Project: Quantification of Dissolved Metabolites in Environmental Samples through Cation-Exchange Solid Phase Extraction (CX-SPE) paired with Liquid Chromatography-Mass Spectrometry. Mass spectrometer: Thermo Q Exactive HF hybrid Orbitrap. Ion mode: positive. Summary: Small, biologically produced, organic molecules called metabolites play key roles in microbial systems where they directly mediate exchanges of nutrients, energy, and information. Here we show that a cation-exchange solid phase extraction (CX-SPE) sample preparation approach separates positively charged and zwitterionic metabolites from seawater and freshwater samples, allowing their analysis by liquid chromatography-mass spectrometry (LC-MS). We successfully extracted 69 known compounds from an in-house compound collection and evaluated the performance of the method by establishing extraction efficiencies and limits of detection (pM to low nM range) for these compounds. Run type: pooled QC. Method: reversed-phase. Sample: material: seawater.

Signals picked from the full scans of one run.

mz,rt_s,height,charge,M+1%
468.390,643,1.2e5,1,23
271.206,643,1.7e5,1,29
285.112,643,7.2e4,-,-
424.364,643,1.6e5,1,28
162.547,643,7.1e4,-,-
722.505,643,4.5e4,-,-
380.337,644,2.0e5,1,20
228.232,644,8.8e4,-,-
288.939,644,7.5e4,-,-
363.311,644,6.5e4,-,-
590.427,644,5.6e4,-,-
188.563,645,2.4e5,-,-
336.311,645,2.0e5,1,18
319.285,645,1.0e5,-,-
111.522,645,5.1e4,-,-
475.298,645,5.8e4,-,-
678.479,645,5.5e4,-,-
402.120,645,4.6e4,-,-
634.453,645,5.8e4,-,-
292.285,646,5.7e4,-,-
492.324,646,5.0e4,-,-
275.258,646,9.3e4,-,-
546.401,646,6.1e4,-,-
347.212,646,3.1e5,1,25
211.581,646,6.8e4,-,-
502.374,647,7.5e4,-,-
111.021,647,3.9e5,-,-
331.226,647,6.8e4,-,-
458.348,648,7.6e4,-,-
315.011,648,4.6e4,-,-
103.034,648,4.5e4,-,-
370.296,649,2.0e5,1,24
296.230,649,1.1e5,-,-
414.322,649,1.1e5,-,-
188.563,649,2.3e5,-,-
281.168,649,6.1e4,-,-
375.251,649,4.6e4,-,-
238.199,649,6.2e4,-,-
208.117,649,4.9e4,-,-
420.290,650,1.2e5,1,37
365.230,650,6.5e4,-,-
121.065,650,4.5e4,-,-
326.269,650,8.8e4,-,-
360.275,651,3.4e5,1,20
232.128,651,4.6e4,-,-
333.106,651,1.1e5,1,24
297.083,651,7.5e4,-,-
389.112,651,2.0e5,1,20
411.094,651,1.0e5,-,-
305.248,651,6.6e4,-,-
223.064,651,6.4e4,-,-
371.101,651,4.5e4,-,-
165.068,652,1.1e5,-,-
406.139,652,5.3e4,-,-
332.295,652,1.2e5,-,-
548.244,652,6.9e4,1,42
199.169,653,4.6e4,-,-
267.175,653,1.8e5,1,25
124.041,654,9.6e4,-,-
254.248,654,5.8e4,-,-
116.015,654,1.1e5,-,-
526.432,654,8.6e4,-,-
393.305,655,6.7e4,-,-
232.170,655,6.2e4,-,-
570.458,655,4.4e4,-,-
330.337,655,6.2e4,-,-
390.300,655,4.7e4,-,-
482.406,656,1.7e5,1,32
351.100,656,1.0e5,-,-
222.482,656,6.5e4,-,-
205.086,657,2.9e5,1,13
190.050,657,2.3e5,-,-
412.249,657,1.7e5,1,30
343.097,657,9.9e4,-,-
330.170,657,8.0e4,-,-
554.257,657,7.6e4,-,-
397.096,657,6.8e4,-,-
217.075,657,6.1e4,-,-
438.379,657,3.5e5,1,26
332.964,657,2.3e5,1,15
443.335,657,5.2e4,-,-
519.220,657,5.2e4,-,-
121.029,657,5.0e4,-,-
188.563,657,2.8e5,-,-
271.206,657,8.6e4,-,-
283.263,657,4.6e4,-,-
394.353,658,4.2e5,-,-
216.096,658,1.2e5,-,-
377.326,658,7.9e4,-,-
576.239,658,5.0e4,-,-
297.243,658,1.6e5,1,23
303.232,658,7.1e4,-,-
188.563,659,2.6e5,-,-
355.282,659,7.8e4,-,-
350.327,659,3.1e5,1,19
395.356,659,1.1e5,-,-
333.300,659,6.6e4,-,-
151.097,659,6.0e4,-,-
269.190,660,9.3e4,-,-
329.211,660,1.0e5,-,-
458.275,660,5.4e4,-,-
124.041,661,9.9e4,-,-
311.256,661,6.1e4,-,-
173.133,662,2.6e5,1,15
388.270,662,2.3e5,1,18
231.625,662,2.3e5,2,25
208.622,662,1.8e5,2,34
279.232,662,1.7e5,-,-
462.243,662,1.2e5,1,28
211.112,662,6.9e4,-,-
393.225,662,6.2e4,-,-
210.104,662,6.0e4,-,-
299.201,662,5.9e4,-,-
437.189,662,5.7e4,-,-
223.636,662,5.1e4,-,-
424.180,662,4.9e4,-,-
306.300,662,4.6e4,-,-
416.301,662,4.5e4,-,-
467.222,662,2.2e5,1,27
255.211,662,1.9e5,1,20
421.217,662,6.4e4,-,-
251.131,662,5.0e4,-,-
427.234,662,4.6e4,-,-
124.041,663,9.6e4,-,-
230.617,663,7.7e4,-,-
94.547,664,7.7e4,-,-
325.238,664,6.3e4,-,-
314.284,664,4.5e4,-,-
183.989,664,5.5e4,-,-
453.283,665,4.7e4,-,-
414.304,665,1.0e5,-,-
330.337,666,8.2e4,-,-
393.305,666,1.1e5,1,19
188.563,668,2.5e5,-,-
319.191,669,6.6e4,-,-
408.254,669,2.6e5,1,30
95.050,669,1.8e5,-,-
255.232,669,4.7e4,-,-
452.280,670,1.4e5,-,-
430.281,670,5.8e4,-,-
326.284,670,5.2e4,-,-
124.041,670,1.0e5,-,-
222.482,670,6.5e4,-,-
307.294,671,1.8e5,-,-
188.563,672,2.4e5,-,-
364.227,674,2.1e5,1,26
299.258,674,2.4e5,-,-
102.092,674,2.1e5,-,-
109.023,675,3.9e5,-,-
300.262,675,4.9e4,-,-
301.216,676,1.4e5,1,25
124.041,676,1.0e5,-,-
123.046,677,2.9e5,-,-
414.304,677,8.5e4,1,31
192.062,677,1.6e5,-,-
108.023,677,5.7e4,-,-
102.092,678,2.1e5,-,-
452.395,679,6.1e4,-,-
222.483,680,6.1e4,-,-
188.563,680,2.6e5,-,-
123.545,680,1.2e5,-,-
408.369,680,7.9e4,-,-
247.133,680,7.4e4,-,-
395.241,681,1.2e5,1,26
430.281,681,4.8e4,-,-
94.546,681,1.2e5,-,-
188.563,682,2.3e5,-,-
364.342,682,6.5e4,-,-
338.284,682,5.2e4,-,-
305.248,682,4.6e4,-,-
102.092,682,2.1e5,-,-
320.259,682,1.3e5,-,-
303.232,683,3.2e5,1,20
348.290,683,1.1e5,1,27
452.232,683,5.3e4,-,-
327.253,683,2.6e5,1,20
188.563,683,2.4e5,-,-
281.248,683,5.1e4,-,-
91.030,684,1.2e5,-,-
403.233,684,1.9e5,1,21
425.215,684,6.2e4,-,-
448.291,684,6.7e4,-,-
340.264,685,1.8e5,1,29
102.092,687,1.9e5,-,-
188.563,687,2.3e5,-,-
101.980,687,5.1e4,-,-
257.227,688,5.8e4,-,-
309.908,688,5.7e4,-,-
102.092,689,2.2e5,-,-
222.483,689,6.4e4,-,-
188.563,689,3.0e5,-,-
109.522,689,2.1e5,-,-
331.284,689,9.1e4,-,-
415.237,689,7.9e4,-,-
246.659,690,2.6e5,2,23
95.050,690,1.9e5,-,-
226.146,690,1.9e5,2,24
274.090,690,5.3e4,-,-
336.326,690,5.5e4,-,-
124.544,691,4.5e5,-,-
